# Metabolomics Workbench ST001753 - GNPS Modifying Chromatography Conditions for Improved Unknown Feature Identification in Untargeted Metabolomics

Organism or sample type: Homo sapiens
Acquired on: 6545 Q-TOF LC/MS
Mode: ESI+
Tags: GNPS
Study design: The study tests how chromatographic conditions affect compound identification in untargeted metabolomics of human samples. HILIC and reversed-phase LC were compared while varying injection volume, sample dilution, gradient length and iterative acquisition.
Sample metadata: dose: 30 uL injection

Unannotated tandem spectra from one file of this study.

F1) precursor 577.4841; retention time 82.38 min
69.088 [29] / 81.089 [35] / 83.105 [37] / 95.105 [19] / 97.121 [38] / 109.122 [13] / 111.137 [24] / 121.122 [15] / 123.138 [32] / 147.139 [99] / 165.149 [100] / 183.161 [25] / 211.155 [16] / 245.249 [29] / 263.260 [40] / 279.254 [39] / 541.476 [15] / 559.487 [46]

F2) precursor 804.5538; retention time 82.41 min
184.076 [7] / 186.082 [3] / 262.254 [4] / 413.269 [78] / 414.274 [100] / 415.275 [12] / 462.433 [19] / 674.341 [3] / 786.531 [11] / 787.538 [5] / 804.546 [7]

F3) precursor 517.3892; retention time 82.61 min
219.135 [2] / 237.146 [58] / 238.149 [3] / 239.160 [2] / 293.207 [2] / 303.228 [7] / 321.240 [3] / 405.179 [2] / 499.379 [2] / 517.385 [100]

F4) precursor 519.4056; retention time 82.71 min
57.071 [7] / 69.070 [7] / 81.069 [6] / 87.044 [10] / 95.085 [7] / 97.100 [9] / 109.101 [10] / 125.095 [12] / 171.102 [16] / 184.075 [7] / 313.289 [7] / 369.274 [6] / 455.388 [6] / 465.372 [17] / 483.382 [18] / 501.393 [49] / 502.396 [8] / 519.398 [100]

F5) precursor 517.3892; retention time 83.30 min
95.086 [4] / 219.135 [30] / 237.147 [39] / 239.162 [100] / 240.163 [4] / 301.213 [26] / 303.227 [11] / 321.241 [45] / 367.262 [19] / 403.284 [14] / 499.379 [6] / 517.386 [64]

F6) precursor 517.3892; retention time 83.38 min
219.136 [7] / 237.146 [14] / 239.162 [100] / 240.165 [7] / 295.223 [5] / 301.214 [28] / 321.239 [15] / 367.263 [17] / 403.286 [11] / 499.376 [6] / 517.387 [28]

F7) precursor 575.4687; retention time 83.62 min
67.055 [14] / 81.070 [19] / 83.086 [11] / 95.086 [27] / 97.101 [14] / 109.101 [22] / 121.102 [14] / 123.117 [10] / 139.111 [18] / 185.117 [26] / 279.232 [46] / 403.357 [23] / 461.362 [32] / 463.340 [15] / 539.444 [18] / 557.456 [100] / 558.459 [17] / 575.463 [78]

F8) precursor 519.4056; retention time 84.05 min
239.162 [100] / 240.165 [4] / 303.229 [18] / 519.402 [19]

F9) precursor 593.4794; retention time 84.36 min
67.055 [15] / 81.070 [22] / 95.085 [20] / 97.100 [21] / 139.111 [13] / 171.103 [14] / 185.118 [23] / 277.215 [18] / 279.232 [83] / 389.340 [14] / 403.358 [21] / 462.366 [18] / 463.345 [14] / 539.444 [23] / 557.456 [70] / 558.460 [28] / 575.466 [64] / 593.472 [100]

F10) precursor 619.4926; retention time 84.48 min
339.250 [22] / 340.254 [2] / 619.490 [100]

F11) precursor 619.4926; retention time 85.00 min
339.251 [16] / 340.253 [1] / 619.491 [100]

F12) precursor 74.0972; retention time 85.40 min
42.035 [4] / 44.050 [36] / 45.058 [9] / 46.066 [100] / 57.935 [3] / 74.097 [32]

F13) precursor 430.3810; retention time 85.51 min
57.070 [4] / 71.086 [3] / 83.086 [3] / 97.101 [2] / 164.083 [27] / 165.091 [74] / 166.095 [10] / 205.121 [8] / 430.379 [100]

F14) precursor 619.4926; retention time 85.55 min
46.066 [1] / 339.250 [12] / 340.254 [1] / 619.490 [100]

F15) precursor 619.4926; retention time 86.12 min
46.066 [2] / 184.071 [1] / 339.250 [29] / 340.253 [2] / 619.490 [100]

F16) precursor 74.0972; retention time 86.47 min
44.050 [27] / 45.058 [7] / 46.065 [100] / 74.096 [14]

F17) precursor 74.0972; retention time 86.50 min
42.034 [8] / 44.050 [28] / 45.058 [10] / 46.066 [100] / 59.073 [3] / 74.097 [10]

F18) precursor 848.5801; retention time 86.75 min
86.096 [4] / 184.073 [100] / 665.506 [3] / 789.493 [8] / 830.567 [99] / 831.572 [21] / 848.569 [47]

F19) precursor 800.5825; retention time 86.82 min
184.073 [87] / 782.569 [100] / 783.572 [15] / 800.577 [5]

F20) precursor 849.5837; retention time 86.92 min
86.095 [4] / 184.073 [100] / 185.077 [14] / 790.505 [4] / 831.571 [99] / 832.579 [18] / 849.576 [36]

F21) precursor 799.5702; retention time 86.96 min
184.074 [85] / 185.077 [11] / 781.557 [100] / 782.564 [19] / 799.566 [11]

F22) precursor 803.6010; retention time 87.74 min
86.098 [3] / 184.073 [80] / 185.076 [14] / 521.267 [18] / 757.481 [18] / 758.478 [4] / 785.588 [100] / 786.588 [11] / 803.594 [5]

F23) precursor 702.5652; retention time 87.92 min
184.074 [100] / 185.077 [14] / 702.562 [12]

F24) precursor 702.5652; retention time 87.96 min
184.073 [100] / 185.076 [15] / 702.562 [12]

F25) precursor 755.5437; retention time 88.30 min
184.073 [100] / 185.076 [14] / 755.541 [59]

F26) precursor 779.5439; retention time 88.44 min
184.074 [100] / 185.076 [13] / 779.542 [67]

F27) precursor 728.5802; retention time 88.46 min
184.074 [100] / 185.077 [16] / 728.577 [15]

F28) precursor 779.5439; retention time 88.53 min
86.097 [4] / 184.073 [100] / 185.077 [14] / 779.539 [65]

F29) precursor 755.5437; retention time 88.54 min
184.074 [100] / 185.077 [14] / 755.542 [68]

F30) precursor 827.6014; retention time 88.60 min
184.073 [72] / 185.076 [9] / 768.464 [4] / 809.588 [100] / 810.591 [11] / 827.591 [9]

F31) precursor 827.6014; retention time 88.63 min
86.097 [5] / 184.073 [82] / 185.077 [11] / 644.472 [8] / 768.464 [13] / 809.588 [100] / 810.594 [15]

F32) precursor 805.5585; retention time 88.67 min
184.073 [100] / 185.076 [14] / 805.557 [86]

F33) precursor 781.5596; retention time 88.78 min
184.073 [100] / 185.077 [13] / 781.557 [73]

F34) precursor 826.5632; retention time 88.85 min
184.073 [100] / 524.370 [4] / 643.468 [4] / 767.460 [8] / 808.583 [77] / 809.587 [13]

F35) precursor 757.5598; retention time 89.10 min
184.074 [100] / 185.077 [13] / 757.558 [71]

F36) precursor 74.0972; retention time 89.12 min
41.959 [5] / 44.050 [26] / 46.066 [100] / 56.935 [5] / 74.096 [23]

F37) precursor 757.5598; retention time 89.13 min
184.073 [100] / 185.076 [14] / 757.556 [69]

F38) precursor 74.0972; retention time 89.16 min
44.050 [52] / 45.057 [8] / 46.065 [100] / 74.095 [15]

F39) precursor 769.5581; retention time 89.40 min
86.097 [8] / 184.073 [100] / 185.077 [10] / 476.310 [3] / 500.307 [5] / 502.325 [3] / 769.553 [75]

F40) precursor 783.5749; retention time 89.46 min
184.074 [100] / 185.077 [14] / 783.574 [77]

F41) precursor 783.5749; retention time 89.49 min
184.074 [100] / 185.077 [13] / 783.573 [77]

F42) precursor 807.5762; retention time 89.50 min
184.073 [100] / 185.076 [13] / 807.570 [80]

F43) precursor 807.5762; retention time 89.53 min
184.073 [100] / 185.076 [17] / 807.572 [84]

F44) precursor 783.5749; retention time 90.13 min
184.074 [100] / 185.077 [16] / 783.573 [74]

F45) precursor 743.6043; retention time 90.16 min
67.054 [3] / 86.096 [3] / 184.073 [74] / 185.077 [3] / 601.520 [11] / 602.521 [100] / 603.528 [10]

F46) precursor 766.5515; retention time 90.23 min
184.073 [50] / 339.289 [13] / 625.517 [100] / 626.522 [17]

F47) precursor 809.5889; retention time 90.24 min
184.073 [100] / 185.076 [15] / 809.588 [86]

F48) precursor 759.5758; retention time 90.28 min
184.073 [100] / 185.077 [15] / 759.573 [71]

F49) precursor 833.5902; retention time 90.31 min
184.073 [100] / 185.076 [16] / 833.586 [84]

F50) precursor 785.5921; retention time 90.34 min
184.074 [100] / 185.077 [13] / 785.590 [81]

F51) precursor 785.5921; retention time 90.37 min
184.074 [100] / 185.077 [13] / 785.590 [80]

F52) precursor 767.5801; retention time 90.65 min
184.073 [100] / 185.076 [15] / 767.577 [59]

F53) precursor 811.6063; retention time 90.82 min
184.074 [100] / 185.077 [14] / 811.605 [93]

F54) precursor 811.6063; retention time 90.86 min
184.073 [100] / 185.076 [14] / 811.603 [93]

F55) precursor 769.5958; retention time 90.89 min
184.073 [100] / 185.077 [14] / 769.593 [64]

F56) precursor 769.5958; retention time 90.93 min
184.073 [100] / 185.076 [17] / 769.590 [50]

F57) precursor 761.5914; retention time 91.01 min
184.074 [100] / 185.077 [14] / 761.590 [70]

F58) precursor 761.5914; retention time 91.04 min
184.074 [100] / 185.077 [14] / 761.590 [71]

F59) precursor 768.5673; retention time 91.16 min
184.073 [51] / 341.305 [12] / 627.535 [100] / 628.537 [14]

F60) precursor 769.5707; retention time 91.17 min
184.073 [81] / 185.077 [8] / 341.306 [7] / 342.308 [6] / 627.535 [9] / 628.538 [100] / 629.541 [8]

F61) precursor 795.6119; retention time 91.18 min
184.074 [100] / 185.077 [14] / 795.609 [76]

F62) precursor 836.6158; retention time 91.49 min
86.096 [3] / 184.073 [100] / 836.615 [76]

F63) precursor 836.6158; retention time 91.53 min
104.106 [3] / 184.073 [100] / 185.077 [5] / 836.614 [87]

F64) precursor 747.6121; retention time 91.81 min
184.074 [100] / 185.077 [15] / 747.610 [64]

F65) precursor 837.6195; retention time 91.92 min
184.073 [100] / 185.077 [14] / 837.618 [100]

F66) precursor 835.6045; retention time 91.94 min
86.097 [3] / 184.073 [100] / 776.529 [5] / 835.599 [37]

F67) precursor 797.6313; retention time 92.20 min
184.073 [100] / 185.077 [12] / 797.625 [79]

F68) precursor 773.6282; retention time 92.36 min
184.073 [100] / 185.076 [12] / 773.625 [49]

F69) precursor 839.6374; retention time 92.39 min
86.096 [4] / 184.073 [93] / 185.076 [11] / 839.635 [100]

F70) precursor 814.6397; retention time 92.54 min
184.073 [100] / 185.077 [8] / 186.078 [4] / 814.632 [66]

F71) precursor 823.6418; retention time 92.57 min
184.073 [100] / 185.077 [16] / 823.640 [90]

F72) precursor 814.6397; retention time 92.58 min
184.073 [100] / 185.077 [6] / 186.077 [4] / 814.633 [74]

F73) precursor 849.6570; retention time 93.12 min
184.073 [90] / 185.077 [10] / 849.654 [100]

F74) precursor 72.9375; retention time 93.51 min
44.050 [5] / 45.033 [11] / 55.935 [100] / 72.937 [60]
